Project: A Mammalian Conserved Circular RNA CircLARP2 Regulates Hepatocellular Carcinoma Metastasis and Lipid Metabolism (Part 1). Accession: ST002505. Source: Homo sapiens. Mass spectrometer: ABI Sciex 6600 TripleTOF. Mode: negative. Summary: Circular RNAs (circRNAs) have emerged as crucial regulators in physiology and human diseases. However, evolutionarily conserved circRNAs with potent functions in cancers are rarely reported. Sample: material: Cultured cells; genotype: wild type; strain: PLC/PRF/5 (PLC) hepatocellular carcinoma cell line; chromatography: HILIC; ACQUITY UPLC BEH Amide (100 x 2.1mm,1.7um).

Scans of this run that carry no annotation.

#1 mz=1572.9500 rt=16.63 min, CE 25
104.1946:47 187.6626:59 214.8808:63 214.9014:100 301.9489:57 390.3214:50 955.3470:54 1436.9886:66

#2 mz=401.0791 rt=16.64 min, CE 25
112.9854:39 215.1952:31 257.0013:16 259.2307:16 313.1005:35 331.1111:100 357.0911:57

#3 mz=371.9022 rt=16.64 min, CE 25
75.2666:47 75.6224:46 169.6140:47 235.9267:100 237.9863:47

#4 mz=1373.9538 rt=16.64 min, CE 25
78.9583:35 96.9687:12 152.9953:75 227.2029:21 244.8038:7 253.2179:100 254.2231:8 255.2343:51 281.2492:54 363.1934:8 389.2114:39 391.2268:16 401.2529:7 407.2215:12 417.2409:7 433.9678:8 643.4355:12 645.4500:19 645.6332:7 652.8818:7 671.4639:10 673.4851:13 1373.9580:18

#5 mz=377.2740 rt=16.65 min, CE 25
172.1296:91 286.6195:100 326.2957:83

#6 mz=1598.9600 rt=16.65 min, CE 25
120.2051:100 252.7656:89 291.9785:91 348.8049:83

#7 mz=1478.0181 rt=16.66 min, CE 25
78.9582:31 96.9690:5 152.9954:52 279.2344:42 281.2495:100 303.2339:6 305.2498:25 415.2261:17 417.2435:26 433.2366:5 435.2580:6 441.2458:8 697.4859:9 699.5020:7 721.4849:7 723.5054:7 1477.9988:9

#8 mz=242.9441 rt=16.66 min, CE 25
146.9608:29 174.9559:100

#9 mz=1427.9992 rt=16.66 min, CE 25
78.9581:27 152.9954:42 253.2181:48 281.2495:100 389.2113:17 407.2215:7 417.2426:26 435.2531:9 671.4688:18 699.4998:17 1427.9973:12

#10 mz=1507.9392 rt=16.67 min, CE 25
79.0109:35 101.2939:29 172.8054:37 245.3682:37 253.2181:83 281.2510:100 446.8271:40 502.2018:39 587.2806:34 738.4271:40 753.8738:34 960.9298:38

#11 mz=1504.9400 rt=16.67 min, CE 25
78.9584:42 112.2272:19 114.9920:22 152.9961:46 163.2346:22 267.2347:24 281.2497:100 282.2532:31 290.9027:24 301.9492:83 550.1941:21 785.1162:24 1066.7666:27

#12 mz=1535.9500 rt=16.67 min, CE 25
123.5368:71 140.0300:77 175.7316:69 176.1416:77 201.4913:66 240.7209:63 281.2494:100 561.3598:75

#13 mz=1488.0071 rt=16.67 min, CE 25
86.0899:43 89.9568:43 152.9960:48 190.1693:40 279.2340:100 281.2486:88 511.6772:63 838.0206:50

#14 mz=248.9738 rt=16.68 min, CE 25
112.9849:21 248.9740:100

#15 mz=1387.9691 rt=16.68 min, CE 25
78.9582:57 152.9955:100 169.0992:8 227.2022:13 241.2171:23 253.2180:78 255.2343:53 262.9602:10 267.2336:39 281.2500:70 301.9034:20 389.2127:32 391.2292:17 403.2262:14 407.2214:11 409.2398:13 417.2442:10 628.8694:8 659.4629:13 671.4732:13 1387.9552:19

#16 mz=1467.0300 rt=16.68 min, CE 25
78.9581:61 134.8784:7 152.9953:86 253.2185:23 255.2329:10 267.2336:25 279.2345:70 280.2372:22 280.8928:8 281.2498:100 282.2527:30 295.2678:20 305.2501:21 403.2303:11 415.2253:21 417.2416:22 441.2402:10 577.1602:7 588.1407:8 664.4172:8 685.4988:8 697.4763:8 711.4957:8 712.5046:9 855.2072:9 902.7750:9 1192.2894:9 1398.9752:13 1421.0873:9

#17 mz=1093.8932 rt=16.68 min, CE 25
78.9583:16 168.0431:44 217.2425:7 253.2172:18 255.2341:21 281.2500:39 283.2675:14 301.9466:23 751.6188:26 777.6398:18 779.6439:19 1033.8685:100

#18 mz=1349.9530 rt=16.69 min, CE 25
78.9583:36 82.0522:7 103.9406:8 152.9956:48 227.2015:36 241.9227:7 255.2338:100 281.2494:27 301.9004:18 363.1946:11 391.2263:40 409.2355:8 619.4358:21 673.4807:18 675.4443:9 1349.9623:16

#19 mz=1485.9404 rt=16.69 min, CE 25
124.0295:27 301.9468:100 344.9493:51 436.9947:67 462.0530:28 891.4215:42 935.0063:32 1115.0564:32

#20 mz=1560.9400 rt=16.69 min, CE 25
80.8925:65 246.4939:89 566.1175:84 694.3403:100

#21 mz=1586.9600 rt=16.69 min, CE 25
75.4232:34 99.4769:33 102.7822:37 104.0393:35 281.2490:100 426.4785:37 720.0828:35 1450.9626:48 1500.8123:48

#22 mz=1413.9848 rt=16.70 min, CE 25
78.9581:46 96.9689:5 152.9955:74 241.2175:5 253.2181:70 255.2330:14 267.2340:63 279.2337:16 281.2495:100 295.2651:6 389.2117:28 391.2280:4 403.2257:21 407.2238:9 415.2280:7 417.2428:22 421.2393:7 435.2534:7 657.4536:5 671.4693:19 685.4822:17 697.4884:5 699.5074:6 1413.9854:21

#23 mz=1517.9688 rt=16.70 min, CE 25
90.0124:6 127.7789:6 152.9951:26 253.2181:41 281.2499:100 285.9632:7 301.9523:12 389.2104:12 417.2430:16 826.0106:6 829.4442:21 857.4770:15 1449.9565:43

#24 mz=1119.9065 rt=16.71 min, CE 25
168.0438:40 170.9113:20 244.2834:32 281.2494:100 281.8612:25 727.6227:22 777.6332:71 1059.8849:91

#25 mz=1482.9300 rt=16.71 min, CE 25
135.8574:72 136.9403:100 448.2738:88 477.9307:82 592.1510:85 810.1901:80

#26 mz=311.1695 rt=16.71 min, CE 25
115.1164:4 146.9600:4 174.9562:40 200.8332:4 223.0392:11 241.0511:9 267.0309:12 311.1693:100

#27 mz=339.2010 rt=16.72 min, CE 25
75.3805:5 76.6241:5 196.9547:5 292.8500:6 339.2001:100

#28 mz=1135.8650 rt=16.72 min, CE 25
112.9848:100 187.2199:19 276.1930:19 1105.2130:23

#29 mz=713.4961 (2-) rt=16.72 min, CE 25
80.1573:9 86.6486:10 94.7861:11 100.0735:12 121.8279:10 206.5869:10 214.1731:31 225.4731:10 229.0701:10 253.2180:17 281.2500:100 350.8086:13 353.0816:11 399.6755:10 417.2440:13 504.4814:12 1191.6472:13

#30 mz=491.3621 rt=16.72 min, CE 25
142.0243:83 177.8172:75 301.8997:100 424.9319:92
